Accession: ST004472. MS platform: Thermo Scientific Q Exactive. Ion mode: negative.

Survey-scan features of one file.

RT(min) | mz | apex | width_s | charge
3.23 | 119.035 | 5.2e4 | 19 | -
3.23 | 355.977 | 4.5e4 | 11 | -
3.23 | 237.950 | 4.4e4 | 20 | -
3.24 | 196.994 | 4.4e5 | 22 | -
3.24 | 232.979 | 2.2e5 | 18 | -
3.24 | 95.010 | 8.0e4 | 10 | -
3.24 | 254.961 | 7.6e4 | 15 | -
3.24 | 217.835 | 5.0e4 | 24 | -
3.24 | 204.970 | 4.3e4 | 13 | -
3.25 | 96.977 | 1.8e5 | 25 | -
3.25 | 174.992 | 4.3e4 | 12 | -
3.26 | 94.951 | 8.2e4 | 6 | -
3.26 | 113.022 | 5.6e4 | 14 | -
3.26 | 135.050 | 5.5e4 | 22 | -
3.27 | 130.087 | 1.9e5 | 32 | -
3.27 | 165.894 | 6.8e4 | 19 | -
3.27 | 121.014 | 6.7e4 | 35 | -
3.27 | 103.956 | 4.7e4 | 21 | -
3.27 | 178.983 | 4.5e4 | 21 | -
3.28 | 186.973 | 6.7e4 | 16 | -
3.29 | 221.030 | 6.1e4 | 21 | -
3.29 | 115.939 | 5.3e4 | 29 | -
3.29 | 100.985 | 4.9e4 | 30 | -
3.29 | 292.891 | 4.5e4 | 16 | -
3.29 | 157.942 | 4.4e4 | 16 | -
3.31 | 108.996 | 3.7e5 | 27 | -
3.31 | 95.980 | 2.6e5 | 53 | -
3.31 | 148.906 | 1.7e5 | 31 | -
3.31 | 156.991 | 6.9e4 | 22 | -
3.31 | 163.896 | 6.3e4 | 22 | -
3.31 | 205.867 | 5.4e4 | 22 | -
3.32 | 158.124 | 3.5e5 | 2 | -
3.32 | 147.946 | 1.8e5 | 23 | -
3.32 | 203.868 | 5.9e4 | 20 | -
3.32 | 78.941 | 5.0e4 | 10 | -
3.33 | 149.944 | 7.7e4 | 24 | -
3.33 | 169.017 | 7.4e4 | 23 | -
3.33 | 336.977 | 4.2e4 | 17 | -
3.34 | 140.919 | 4.4e5 | 23 | -
3.34 | 332.859 | 2.4e5 | 17 | 1
3.34 | 294.930 | 1.9e5 | 18 | -
3.34 | 296.928 | 1.9e5 | 18 | -
3.34 | 253.883 | 7.6e4 | 16 | -
3.34 | 220.766 | 5.1e4 | 17 | -
3.34 | 305.023 | 4.4e4 | 13 | -
3.35 | 171.847 | 2.1e5 | 18 | -
3.35 | 94.951 | 8.1e4 | 7 | -
3.35 | 224.762 | 8.0e4 | 17 | -
3.35 | 255.881 | 5.8e4 | 19 | -
3.35 | 338.975 | 4.2e4 | 17 | -
3.35 | 188.035 | 4.1e4 | 25 | -
3.35 | 125.035 | 3.8e4 | 37 | -
3.36 | 157.053 | 8.8e4 | 7 | -
3.38 | 222.764 | 1.2e5 | 16 | -
3.38 | 303.681 | 9.8e4 | 11 | -
3.39 | 146.908 | 3.4e5 | 33 | -
3.39 | 330.861 | 1.9e5 | 18 | 1
3.39 | 301.683 | 7.4e4 | 13 | -
3.39 | 182.824 | 5.6e4 | 14 | -
3.39 | 305.679 | 5.2e4 | 12 | -
3.39 | 158.037 | 4.2e4 | 3 | -
3.40 | 95.010 | 7.4e4 | 7 | -
3.40 | 80.940 | 5.8e4 | 8 | -
3.40 | 78.941 | 5.0e4 | 8 | -
3.41 | 143.989 | 1.2e5 | 4 | -
3.41 | 158.031 | 3.8e4 | 8 | -
3.42 | 156.065 | 8.4e4 | 25 | -
3.42 | 259.731 | 4.3e4 | 19 | -
3.42 | 91.055 | 3.9e4 | 14 | -
3.43 | 157.053 | 1.1e5 | 5 | -
3.43 | 119.035 | 4.1e4 | 11 | -
3.44 | 173.957 | 9.9e4 | 9 | -
3.44 | 71.013 | 4.2e4 | 11 | -
3.45 | 257.733 | 5.1e4 | 18 | -
3.46 | 190.087 | 3.5e5 | 18 | -
3.46 | 159.058 | 2.2e5 | 11 | -
3.46 | 144.101 | 1.4e5 | 6 | -
3.46 | 94.951 | 7.1e4 | 4 | -
3.46 | 188.017 | 4.3e4 | 26 | -
3.46 | 80.893 | 4.3e4 | 6 | -
3.47 | 157.053 | 1.4e5 | 5 | -
3.49 | 95.010 | 7.2e4 | 7 | -
3.49 | 158.038 | 6.5e4 | 7 | -
3.50 | 169.040 | 1.1e5 | 28 | -
3.50 | 191.090 | 4.5e4 | 18 | -
3.53 | 132.045 | 1.6e5 | 25 | -
3.54 | 131.069 | 1.9e5 | 15 | -
3.54 | 130.059 | 1.3e5 | 7 | -
3.55 | 144.100 | 2.3e5 | 7 | 1
3.55 | 87.045 | 1.9e5 | 2 | -
3.55 | 215.082 | 4.1e4 | 28 | -
3.57 | 156.045 | 9.5e4 | 20 | -
3.57 | 130.931 | 6.6e4 | 39 | -
3.57 | 361.064 | 6.4e4 | 15 | -
3.57 | 100.022 | 4.4e4 | 60 | -
3.58 | 87.045 | 1.8e5 | 4 | -
3.58 | 157.053 | 1.6e5 | 4 | -
3.58 | 159.000 | 1.0e5 | 6 | -
3.58 | 94.951 | 6.2e4 | 9 | -
3.58 | 188.951 | 4.2e4 | 8 | -
